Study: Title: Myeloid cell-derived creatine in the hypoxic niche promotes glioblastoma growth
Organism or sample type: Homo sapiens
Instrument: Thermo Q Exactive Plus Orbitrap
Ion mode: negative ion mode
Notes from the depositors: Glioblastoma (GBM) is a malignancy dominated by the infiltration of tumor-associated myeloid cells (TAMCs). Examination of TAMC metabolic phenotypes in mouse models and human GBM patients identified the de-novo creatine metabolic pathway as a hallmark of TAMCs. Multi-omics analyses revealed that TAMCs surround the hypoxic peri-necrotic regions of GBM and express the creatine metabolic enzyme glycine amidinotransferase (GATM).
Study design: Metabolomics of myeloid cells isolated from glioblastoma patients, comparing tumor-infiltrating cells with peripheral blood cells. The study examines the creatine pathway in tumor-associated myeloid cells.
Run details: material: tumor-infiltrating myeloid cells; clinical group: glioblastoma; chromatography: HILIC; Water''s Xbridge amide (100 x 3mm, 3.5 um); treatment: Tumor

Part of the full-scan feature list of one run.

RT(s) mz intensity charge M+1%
98 114.0560 1.2e6 - -
100 112.0516 1.4e6 - -
100 92.0346 1.1e6 - -
100 128.0354 6.8e5 - -
104 60.0171 3.7e6 - -
106 83.0254 8.6e5 - -
108 89.0247 2.3e6 - -
110 120.0383 1.4e6 - -
119 112.0516 1.4e6 - -
119 92.0346 1.1e6 - -
121 61.0180 2.1e6 - -
127 60.0171 3.5e6 1 1
129 83.0254 8.3e5 1 5
131 60.0171 3.7e6 - -
131 130.0874 1.6e6 - -
133 61.0180 2.3e6 - -
133 120.0383 1.4e6 - -
137 128.0353 6.9e5 - -
142 130.0873 1.4e6 - -
142 112.0516 1.4e6 - -
148 60.0171 3.7e6 - -
148 61.0182 2.1e6 - -
151 92.0346 1.1e6 - -
151 128.0354 6.7e5 - -
153 116.0717 1.1e6 - -
159 473.2830 4.7e6 1 31
161 60.0171 4.0e6 - -
161 421.2271 3.0e6 1 21
167 695.3164 1.4e6 1 40
167 325.1847 7.7e5 - -
167 313.0787 5.5e5 1 19
167 339.2004 4.8e5 1 16
167 265.1479 3.9e5 - -
167 819.5230 3.4e5 1 50
167 817.5075 2.9e5 1 44
169 239.0598 1.2e6 - -
169 367.2648 1.1e6 - -
169 311.1690 7.6e5 - -
171 117.9969 6.2e5 1 17
171 165.0410 5.0e5 - -
175 187.0072 3.8e6 1 7
175 390.2403 6.4e5 - -
176 434.2668 7.6e7 1 25
176 374.2455 2.0e7 1 21
176 60.0171 4.9e6 - -
176 809.5237 1.9e6 1 56
176 130.0874 1.8e6 - -
176 112.0517 1.5e6 1 9
176 321.1745 1.4e6 1 16
176 116.0717 1.4e6 - -
176 785.4799 9.8e5 1 48
176 128.0354 8.7e5 - -
176 420.2511 7.3e5 - -
176 749.5031 6.7e5 - -
178 410.2223 2.6e6 1 30
180 172.9915 3.4e5 - -
180 329.2491 2.9e5 - -
182 283.2644 7.2e6 1 16
182 281.2488 6.1e6 1 18
182 303.2332 4.7e6 1 21
182 305.2488 1.1e6 1 19
182 327.2334 5.0e5 - -
184 445.1874 1.3e7 1 26
184 279.2332 8.2e6 1 21
184 421.1429 1.5e6 1 26
184 114.0560 1.2e6 - -
184 421.1561 3.8e5 - -
186 255.2331 1.2e7 1 14
186 253.2175 1.3e6 1 19
186 315.2545 4.7e5 - -
186 277.2175 4.0e5 - -
188 241.2175 3.8e5 - -
190 227.2018 5.4e5 1 16
192 297.2437 3.5e5 1 24
195 88.0406 2.3e6 - -
195 226.9786 2.2e6 1 6
195 68.9958 1.5e6 - -
195 120.0383 1.3e6 - -
195 114.0560 1.2e6 - -
195 248.9605 1.1e6 1 4
195 285.0317 6.9e5 - -
195 488.2381 6.6e5 1 26
197 112.9856 3.3e7 1 2
197 92.0346 1.1e6 - -
197 194.9888 4.3e5 - -
197 199.1705 3.7e5 - -
197 210.9628 3.5e5 - -
197 264.9344 2.8e5 - -
201 380.7147 4.6e5 - -
203 126.9051 1.6e7 - -
203 120.0383 1.3e6 1 2
205 60.0171 3.8e6 - -
205 89.0247 2.5e6 - -
205 88.0406 2.4e6 - -
207 203.0021 4.0e5 - -
211 60.0171 4.1e6 - -
211 269.1395 4.2e5 - -
211 866.5981 4.0e5 1 48
211 165.0194 3.4e5 - -
211 864.5828 3.2e5 1 78
